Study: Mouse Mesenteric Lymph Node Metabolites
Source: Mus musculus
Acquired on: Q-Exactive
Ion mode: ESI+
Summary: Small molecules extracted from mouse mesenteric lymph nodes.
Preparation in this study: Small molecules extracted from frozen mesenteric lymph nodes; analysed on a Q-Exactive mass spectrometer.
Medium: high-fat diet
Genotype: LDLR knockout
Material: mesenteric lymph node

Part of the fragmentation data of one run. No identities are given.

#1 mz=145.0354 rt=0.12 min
62.930/4%
84.960/16%
97.009/7%
102.970/4%
116.972/4%
118.968/13%
119.976/5%
121.966/32%
122.019/100%
123.965/12%
124.015/4%

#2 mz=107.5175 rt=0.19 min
67.055/3%
67.935/23%
72.937/6%
77.002/4%
85.007/8%
86.007/100%
88.004/12%
95.012/18%
97.010/16%

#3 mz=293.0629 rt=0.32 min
84.081/3%
98.919/3%
102.092/5%
112.896/23%
114.893/14%
118.086/8%
147.113/3%
148.004/10%
159.028/12%
160.032/7%
166.951/17%
169.058/3%
169.095/18%
169.986/100%
174.113/4%
174.896/4%
175.119/4%
180.904/15%
196.878/12%
293.062/22%

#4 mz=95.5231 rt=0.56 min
55.935/5%
56.965/95%
57.034/4%
62.002/8%
67.055/3%
68.050/4%
69.034/9%
71.008/3%
71.029/18%
72.028/51%
72.938/7%
74.976/7%
75.010/26%
76.027/4%
80.035/4%
81.033/17%
84.015/100%
85.008/3%
86.007/5%
93.020/38%

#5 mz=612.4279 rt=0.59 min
107.995/3%
126.024/8%
130.050/30%
131.046/24%
136.064/3%
145.062/4%
155.083/4%
177.033/64%
179.051/12%
181.062/7%
185.040/7%
199.072/16%
209.006/13%
211.022/14%
231.022/6%
231.043/100%
232.049/8%
235.021/32%
265.033/5%
270.070/3%
288.069/13%
355.074/63%
356.080/3%
409.092/10%
484.123/6%

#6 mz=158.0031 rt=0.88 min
55.935/25%
70.065/4%
72.937/9%
78.997/4%
88.969/6%
90.948/10%
97.008/36%
106.992/33%
107.951/5%
108.959/4%
113.964/29%
125.003/100%
125.961/9%
128.951/31%
131.975/16%
135.946/14%
146.962/25%
153.956/13%

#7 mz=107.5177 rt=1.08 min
56.965/16%
67.935/14%
75.011/5%
79.055/5%
81.034/7%
84.016/24%
85.008/5%
86.007/100%
87.005/4%
88.005/15%
93.021/13%
95.012/17%
97.009/22%

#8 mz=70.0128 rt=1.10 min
56.965/100%
67.510/20%

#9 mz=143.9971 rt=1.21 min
84.960/55%
97.008/6%
98.060/21%
102.970/14%
116.972/7%
120.024/7%
120.981/9%
121.966/21%
122.020/100%

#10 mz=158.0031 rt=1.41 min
55.935/30%
72.937/8%
78.997/5%
88.969/7%
90.948/11%
97.008/38%
106.992/33%
107.951/5%
108.958/3%
113.964/26%
125.003/100%
125.961/10%
128.951/36%
131.975/17%
135.946/18%
146.962/27%
153.956/14%

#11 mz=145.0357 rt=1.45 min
62.930/3%
71.049/4%
72.081/21%
84.045/3%
84.960/17%
97.008/8%
102.971/5%
112.114/7%
118.968/3%
121.966/28%
122.019/100%
123.965/9%
124.015/5%
129.139/3%
130.050/4%

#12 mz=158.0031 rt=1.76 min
55.935/24%
72.937/7%
78.997/4%
88.969/6%
90.948/7%
97.008/39%
106.992/33%
107.951/6%
113.964/14%
125.003/100%
125.961/8%
128.951/30%
131.975/10%
135.946/15%
146.962/26%
153.956/13%

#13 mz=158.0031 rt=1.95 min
55.935/24%
72.937/6%
78.997/5%
88.969/7%
90.948/8%
97.008/40%
106.992/33%
107.951/5%
113.964/12%
125.003/100%
125.961/10%
128.951/29%
131.976/10%
135.946/15%
146.962/25%
153.956/13%

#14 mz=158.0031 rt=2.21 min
55.935/24%
72.937/6%
78.998/6%
88.969/6%
90.949/7%
97.008/37%
106.992/33%
107.951/5%
113.964/10%
125.003/100%
125.961/9%
128.951/30%
131.975/9%
135.946/16%
146.962/24%
153.958/12%

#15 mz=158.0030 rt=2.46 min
55.935/25%
72.938/5%
78.997/4%
88.968/6%
90.948/8%
97.008/39%
106.992/34%
107.951/5%
113.964/11%
125.003/100%
125.961/9%
128.951/29%
131.975/10%
135.946/15%
146.961/22%
153.956/11%

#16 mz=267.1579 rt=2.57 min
70.066/2%
79.035/2%
105.045/2%
109.066/4%
123.082/5%
137.048/4%
165.092/2%
169.088/4%
181.086/3%
244.941/3%
267.156/100%

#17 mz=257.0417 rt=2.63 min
56.966/16%
73.877/15%
84.961/15%
86.097/100%
104.108/68%
109.067/13%
116.987/25%
118.920/16%
131.953/14%
134.998/26%
140.070/48%
146.119/27%
147.914/17%
165.093/31%
191.885/14%
194.120/16%
212.132/18%
234.955/26%
240.915/17%

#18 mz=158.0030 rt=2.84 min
55.935/25%
72.938/7%
78.997/4%
88.969/5%
90.948/8%
97.008/40%
106.992/35%
107.952/6%
113.964/10%
125.003/100%
125.961/10%
128.951/26%
131.974/11%
135.946/14%
146.961/25%
153.958/13%

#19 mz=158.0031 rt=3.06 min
55.935/27%
72.937/7%
78.997/6%
88.969/6%
90.949/7%
97.008/40%
106.992/33%
107.952/5%
113.964/13%
125.003/100%
125.961/9%
128.951/30%
131.975/12%
135.946/17%
146.962/27%
153.956/12%

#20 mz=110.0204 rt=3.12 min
56.965/3%
77.999/5%
79.018/3%
87.004/100%
88.004/12%
88.023/3%
96.009/14%
97.010/10%

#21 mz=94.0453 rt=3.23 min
56.966/4%
67.055/4%
71.029/100%
72.029/16%
80.035/37%
81.034/5%
84.015/7%

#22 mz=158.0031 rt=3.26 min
55.935/26%
72.937/7%
78.998/4%
88.969/7%
90.949/8%
97.008/40%
106.992/36%
107.951/5%
108.960/3%
113.964/12%
125.003/100%
125.961/9%
128.951/30%
131.975/14%
135.946/16%
146.962/26%
149.985/5%
153.956/14%

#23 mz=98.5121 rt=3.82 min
56.965/28%
72.937/14%
77.999/4%
83.086/3%
87.004/100%
88.004/19%
90.948/9%
96.009/14%
97.010/15%

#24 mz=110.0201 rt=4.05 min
72.937/3%
77.999/5%
86.006/4%
87.004/100%
88.004/14%
96.009/15%
97.010/12%

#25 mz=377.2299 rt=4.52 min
81.071/2%
86.097/2%
123.082/1%
185.083/2%
377.230/100%

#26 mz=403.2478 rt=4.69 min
102.123/2%
145.051/7%
151.898/2%
299.711/2%
377.134/5%
403.253/100%

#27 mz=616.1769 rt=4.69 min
59.050/1%
498.151/11%
499.155/4%
557.164/43%
558.167/19%
559.170/2%
616.177/100%

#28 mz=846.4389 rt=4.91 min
69.034/4%
107.086/4%
119.086/100%
120.089/10%
129.055/3%
135.081/30%
281.138/4%
415.212/11%
416.215/3%

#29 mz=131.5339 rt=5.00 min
72.937/3%
77.999/5%
87.004/100%
88.004/41%
88.023/6%
89.002/21%
96.009/15%
97.010/31%
98.007/16%
106.015/3%
113.964/36%
115.964/11%
117.960/5%
121.966/3%
122.019/6%

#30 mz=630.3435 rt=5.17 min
67.055/3%
91.054/3%
94.065/5%
112.076/40%
126.092/6%
154.086/53%
155.090/6%
172.097/100%
173.101/10%
190.108/8%
361.274/10%
362.277/3%

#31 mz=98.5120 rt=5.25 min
72.937/12%
77.999/5%
83.086/5%
87.004/100%
88.004/34%
90.948/8%
96.009/16%
97.010/30%

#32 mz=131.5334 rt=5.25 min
77.999/5%
87.004/100%
88.004/44%
89.002/20%
96.009/13%
97.010/36%
98.007/16%
113.964/33%
115.964/11%
117.960/4%
121.966/3%

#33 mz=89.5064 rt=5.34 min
55.935/5%
56.965/3%
57.935/5%
72.937/35%
74.998/4%
77.999/6%
87.004/100%
88.004/30%

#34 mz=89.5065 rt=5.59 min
55.935/5%
57.935/4%
72.937/38%
77.999/6%
87.004/100%
88.004/25%

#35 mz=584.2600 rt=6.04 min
211.090/3%
227.121/7%
271.112/5%
271.147/3%
286.131/32%
287.139/6%
297.123/3%
299.091/4%
299.107/5%
299.138/100%
300.142/21%
584.263/6%

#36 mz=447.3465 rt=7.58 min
69.934/5%
98.980/6%
98.985/27%
110.072/5%
155.011/64%
183.042/100%

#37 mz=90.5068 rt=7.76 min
57.935/14%
59.931/6%
72.937/9%
74.938/4%
84.946/6%
87.004/18%
88.004/100%
89.002/47%

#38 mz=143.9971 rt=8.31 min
62.929/5%
72.937/4%
84.960/69%
97.008/8%
102.970/20%
103.956/3%
113.964/4%
114.965/4%
116.972/17%
117.980/6%
118.968/5%
120.024/7%
120.981/11%
121.966/39%
122.019/100%
132.977/4%

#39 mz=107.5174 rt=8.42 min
67.055/3%
67.935/30%
72.938/6%
77.002/4%
85.008/3%
86.007/100%
88.005/12%
90.949/4%
95.012/17%
97.010/18%

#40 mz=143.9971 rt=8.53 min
62.930/3%
72.937/5%
84.960/82%
90.948/3%
97.008/8%
102.970/23%
113.964/5%
114.966/5%
116.972/23%
117.980/6%
118.968/7%
120.024/5%
120.981/14%
121.966/26%
122.019/100%
132.976/3%
